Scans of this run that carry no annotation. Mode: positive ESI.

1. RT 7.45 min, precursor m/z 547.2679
{"peaks": [[104.1066,44],[146.9812,11],[184.0728,100],[185.0764,7],[487.2674,8],[528.3438,5],[529.4150,6]]}

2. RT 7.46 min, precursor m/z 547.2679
{"peaks": [[184.1308,18],[399.3124,7],[417.3405,5],[433.3254,8],[487.3310,26],[488.3375,9],[511.4126,11],[528.3541,56],[529.3946,100],[530.4344,17]]}

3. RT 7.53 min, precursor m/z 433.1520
{"peaks": [[215.1218,10],[223.0421,6],[244.9818,7],[271.1821,9],[279.0779,24],[321.0037,23],[335.1474,71],[377.0729,100],[414.4116,4]]}

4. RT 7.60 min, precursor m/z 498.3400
{"peaks": [[104.1065,47],[105.1098,14],[184.0728,100],[185.0765,39],[186.0772,27],[480.3341,10],[498.3445,26]]}

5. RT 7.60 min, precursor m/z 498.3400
{"peaks": [[104.0829,11],[184.0622,37],[185.0439,15],[186.0470,7],[478.3828,6],[479.3439,98],[480.3173,100]]}

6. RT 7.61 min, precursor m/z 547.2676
{"peaks": [[184.0954,10],[389.3864,4],[433.3844,6],[487.3229,14],[491.2106,23],[511.5331,7],[528.4059,42],[529.4219,100],[530.4255,23]]}

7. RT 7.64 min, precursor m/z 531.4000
{"peaks": [[104.1066,43],[105.1099,12],[184.0730,100],[185.0766,31],[186.0773,18],[512.3910,11],[513.3937,13],[531.4025,50]]}

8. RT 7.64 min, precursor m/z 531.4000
{"peaks": [[184.0446,25],[185.0262,7],[512.3334,100],[513.3071,39]]}

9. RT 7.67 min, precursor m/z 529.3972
{"peaks": [[184.0487,46],[185.0393,6],[511.4398,97],[512.3885,100]]}

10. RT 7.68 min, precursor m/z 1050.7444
{"peaks": [[104.1067,61],[184.0731,100],[185.0767,4],[504.3451,10],[511.3885,10],[522.3557,56],[523.3584,15],[529.3987,56],[530.4019,14]]}

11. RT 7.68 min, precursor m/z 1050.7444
{"peaks": [[504.3656,16],[511.4327,16],[522.3899,100],[528.7602,8],[529.4069,95],[536.3914,7],[543.4401,7],[625.4736,31],[632.5500,31]]}

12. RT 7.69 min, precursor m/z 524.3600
{"peaks": [[184.0535,29],[185.0438,9],[505.3805,100],[506.3145,48]]}

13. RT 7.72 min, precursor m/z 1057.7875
{"peaks": [[104.1066,54],[184.0728,89],[511.3877,19],[529.3981,100]]}

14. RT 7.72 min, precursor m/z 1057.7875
{"peaks": [[511.3996,17],[528.6014,4],[529.3964,100],[543.4118,6],[632.4810,34]]}

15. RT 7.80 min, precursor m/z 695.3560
{"peaks": [[184.0207,40],[552.3040,25],[619.6287,15],[637.5364,31],[650.9242,17],[659.2845,30],[663.5120,14],[677.6481,58],[678.5129,100],[686.2341,24]]}

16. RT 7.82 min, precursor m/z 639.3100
{"peaks": [[393.0857,5],[394.0890,8],[395.0909,7],[526.1827,17],[527.1849,30],[582.2449,26],[583.2474,100],[639.3106,15]]}

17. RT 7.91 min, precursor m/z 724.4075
{"peaks": [[637.3588,24],[638.3680,100],[639.3130,6],[659.4095,5],[663.3780,8],[665.5007,12],[675.5294,5],[689.3107,7],[706.6497,13],[707.5905,7]]}

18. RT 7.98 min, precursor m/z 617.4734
{"peaks": [[337.2003,23],[339.2287,6],[599.4091,2],[617.4693,100]]}

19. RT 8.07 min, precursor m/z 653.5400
{"peaks": [[102.9274,18],[112.9466,19],[184.0729,100],[185.0756,36],[212.1894,17],[355.8616,17],[367.7096,19],[373.1614,65],[375.1814,24],[635.4014,42]]}

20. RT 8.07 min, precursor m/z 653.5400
{"peaks": [[184.0573,17],[373.0933,100],[375.1432,31],[533.3379,16],[551.4741,12],[593.3700,10],[595.6094,24],[617.4641,14],[635.3531,89],[636.4957,39]]}

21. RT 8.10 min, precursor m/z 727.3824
{"peaks": [[313.1193,5],[369.1813,33],[557.2053,16],[613.2666,76],[669.3298,100],[727.3774,7]]}

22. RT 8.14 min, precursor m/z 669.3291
{"peaks": [[181.0258,16],[245.0934,7],[283.1088,11],[313.1194,29],[369.1820,100],[557.2058,54],[613.2677,99],[669.3304,46]]}

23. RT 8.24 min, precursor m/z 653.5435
{"peaks": [[184.0730,100],[185.0766,32],[186.0773,29],[309.2782,12],[371.1723,15],[373.1515,17],[373.1927,64],[375.1837,21],[474.2662,20],[635.3981,16]]}

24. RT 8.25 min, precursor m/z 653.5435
{"peaks": [[184.0383,23],[373.1617,100],[375.2059,26],[515.4254,12],[533.2687,29],[593.3638,14],[595.4731,16],[635.4234,56],[636.4800,28],[637.4537,11]]}

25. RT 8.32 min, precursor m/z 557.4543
{"peaks": [[279.2180,3],[369.2611,2],[415.3454,3],[423.2810,3],[503.4997,4],[521.4195,28],[539.4362,51],[540.3837,3],[548.9092,9],[557.4612,100]]}

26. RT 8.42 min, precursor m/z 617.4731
{"peaks": [[337.2645,28],[339.2180,69],[599.4874,5],[617.4788,100]]}

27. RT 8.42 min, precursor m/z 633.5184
{"peaks": [[351.1829,4],[353.1990,58],[355.2147,100],[373.2250,10],[615.4284,8]]}

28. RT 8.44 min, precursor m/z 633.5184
{"peaks": [[335.2027,5],[351.2219,6],[353.1373,50],[355.1727,100],[573.4336,6],[575.3618,5],[597.4998,6],[614.7990,6],[615.4164,40],[616.3333,4]]}

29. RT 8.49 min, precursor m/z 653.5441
{"peaks": [[310.2819,7],[371.1721,19],[373.1880,100],[391.1992,5]]}

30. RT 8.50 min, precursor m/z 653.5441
{"peaks": [[373.1245,100],[375.2175,4],[635.4736,12],[636.3625,24]]}

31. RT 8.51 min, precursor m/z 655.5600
{"peaks": [[104.9920,9],[301.1407,10],[301.2106,76],[373.1635,19],[374.1917,7],[375.1828,100],[377.1967,18],[393.1939,6],[573.4155,5],[637.4112,8]]}

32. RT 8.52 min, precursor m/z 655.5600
{"peaks": [[301.1399,15],[373.1206,12],[374.1937,10],[375.1086,100],[377.1418,12],[573.3896,8],[597.3577,7],[599.2153,9],[637.3368,17],[638.4600,5]]}

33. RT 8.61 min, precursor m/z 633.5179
{"peaks": [[184.0727,9],[185.0105,4],[335.1903,5],[351.1852,7],[353.1989,100],[355.2147,46],[615.4348,7]]}

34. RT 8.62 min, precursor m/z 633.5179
{"peaks": [[335.1242,10],[351.1618,14],[353.1611,100],[355.2412,56],[491.0869,10],[548.3873,10],[573.3053,22],[575.3183,17],[614.6555,9],[615.4418,78]]}

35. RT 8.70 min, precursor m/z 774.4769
{"peaks": [[183.9845,6],[546.4269,11],[565.3177,7],[671.0692,6],[676.4209,7],[714.3873,26],[715.4131,20],[716.4146,14],[756.5184,33],[757.5325,100]]}

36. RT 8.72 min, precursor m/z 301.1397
{"peaks": [[245.1624,5],[282.2856,14],[283.2625,100],[284.2290,42]]}

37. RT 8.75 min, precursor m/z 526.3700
{"peaks": [[104.1066,5],[184.0729,100],[185.0767,36],[186.0773,28],[508.3653,4]]}

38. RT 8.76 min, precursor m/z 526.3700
{"peaks": [[184.0530,71],[185.0683,32],[186.0584,21],[327.2055,6],[507.4557,15],[508.4161,100],[509.3936,20]]}

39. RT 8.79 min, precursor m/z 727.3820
{"peaks": [[327.2202,87],[328.2580,41],[641.5897,22],[645.5331,22],[667.3701,39],[668.6838,41],[669.3942,100],[691.3482,44],[709.1724,42],[710.5562,23]]}

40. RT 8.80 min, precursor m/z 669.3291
{"peaks": [[181.0258,17],[245.0935,7],[283.1089,12],[313.1194,31],[369.1820,100],[501.1434,4],[557.2057,56],[613.2676,93],[669.3301,41]]}

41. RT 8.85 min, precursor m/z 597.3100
{"peaks": [[319.2417,10],[425.4887,5],[497.3773,8],[560.5376,9],[561.5146,6],[578.4885,55],[579.4982,100]]}

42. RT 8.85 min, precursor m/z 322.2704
{"peaks": [[321.0802,1],[321.1147,1],[321.1638,5],[321.2094,100],[321.2899,1],[321.3066,1],[321.3400,1],[322.1689,1],[322.2130,23],[322.2707,57]]}

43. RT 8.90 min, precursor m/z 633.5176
{"peaks": [[327.2252,9],[328.2302,12],[329.2324,7],[335.1881,18],[337.2010,5],[351.1814,6],[353.1991,100],[355.2140,37],[491.2835,6],[615.4296,9]]}

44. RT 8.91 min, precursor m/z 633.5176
{"peaks": [[327.2150,12],[328.2224,10],[329.2473,10],[335.2164,10],[337.2610,10],[353.2169,100],[355.1797,48],[575.3657,22],[615.3951,83],[616.4958,11]]}

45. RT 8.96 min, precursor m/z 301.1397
{"peaks": [[259.2051,4],[282.2973,9],[283.2583,100],[284.2814,52],[301.1377,65]]}

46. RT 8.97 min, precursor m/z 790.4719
{"peaks": [[546.2352,19],[591.3326,43],[605.5788,64],[707.4742,69],[708.5608,24],[730.4761,33],[731.4509,20],[732.4726,17],[772.3743,65],[773.5117,100]]}

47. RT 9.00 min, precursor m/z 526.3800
{"peaks": [[104.1065,41],[105.1098,13],[184.0728,100],[185.0765,35],[186.0772,20],[507.3626,6],[508.3649,10],[526.3757,24]]}

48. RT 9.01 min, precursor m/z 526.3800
{"peaks": [[184.0721,25],[185.0545,8],[507.3891,100],[508.3242,38]]}

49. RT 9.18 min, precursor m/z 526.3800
{"peaks": [[104.1065,47],[105.1098,13],[184.0728,100],[185.0764,38],[186.0772,29],[508.3653,12],[526.3759,33]]}

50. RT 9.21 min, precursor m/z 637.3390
{"peaks": [[165.0308,13],[241.0620,7],[297.1245,12],[353.1871,95],[525.2179,26],[581.2800,100],[637.3406,97]]}

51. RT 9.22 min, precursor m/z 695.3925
{"peaks": [[353.1874,17],[581.2786,33],[637.3401,100],[695.3921,18]]}

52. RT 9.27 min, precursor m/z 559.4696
{"peaks": [[403.4373,6],[417.3578,10],[447.4041,9],[461.3313,9],[475.3367,7],[505.4109,9],[523.4525,52],[541.4792,100],[542.3745,7],[559.4753,65]]}

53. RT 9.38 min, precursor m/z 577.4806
{"peaks": [[95.0851,26],[97.1007,17],[109.1007,20],[125.0958,19],[171.1013,16],[391.3564,17],[523.4495,18],[541.4595,49],[559.4702,100],[577.4771,88]]}

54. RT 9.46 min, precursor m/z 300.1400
{"peaks": [[168.2001,10],[226.1787,25],[238.1105,13],[239.9833,62],[245.0820,11],[254.0620,12],[258.1294,24],[277.2126,13],[282.2284,100],[283.3349,54]]}

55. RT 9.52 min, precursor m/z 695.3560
{"peaks": [[575.6122,10],[613.3550,12],[634.6082,8],[635.3551,26],[637.4350,100],[639.4210,7],[676.5284,7],[677.5056,28],[678.4895,16],[687.1312,7]]}

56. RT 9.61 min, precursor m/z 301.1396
{"peaks": [[106.0649,100]]}

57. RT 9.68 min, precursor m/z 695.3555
{"peaks": [[575.4129,13],[597.5190,22],[619.3567,13],[621.5110,13],[635.2564,82],[637.4291,100],[659.4637,24],[676.8297,36],[677.4545,86],[678.5068,38]]}

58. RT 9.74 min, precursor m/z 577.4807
{"peaks": [[95.0851,18],[97.1008,18],[109.1008,18],[125.0959,17],[279.2312,14],[405.3719,15],[523.4496,19],[541.4598,45],[559.4703,100],[577.4764,54]]}

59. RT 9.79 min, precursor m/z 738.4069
{"peaks": [[191.1427,2],[213.1248,12],[530.2620,1],[548.2725,22],[738.4066,100]]}

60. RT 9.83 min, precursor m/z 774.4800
{"peaks": [[689.3071,52],[692.4415,47],[693.3911,55],[713.7349,33],[714.4719,77],[715.3251,72],[716.4126,80],[718.2714,28],[756.6705,87],[757.5596,100]]}

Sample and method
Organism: Homo sapiens
Instrument: LTQ Velos ETD
This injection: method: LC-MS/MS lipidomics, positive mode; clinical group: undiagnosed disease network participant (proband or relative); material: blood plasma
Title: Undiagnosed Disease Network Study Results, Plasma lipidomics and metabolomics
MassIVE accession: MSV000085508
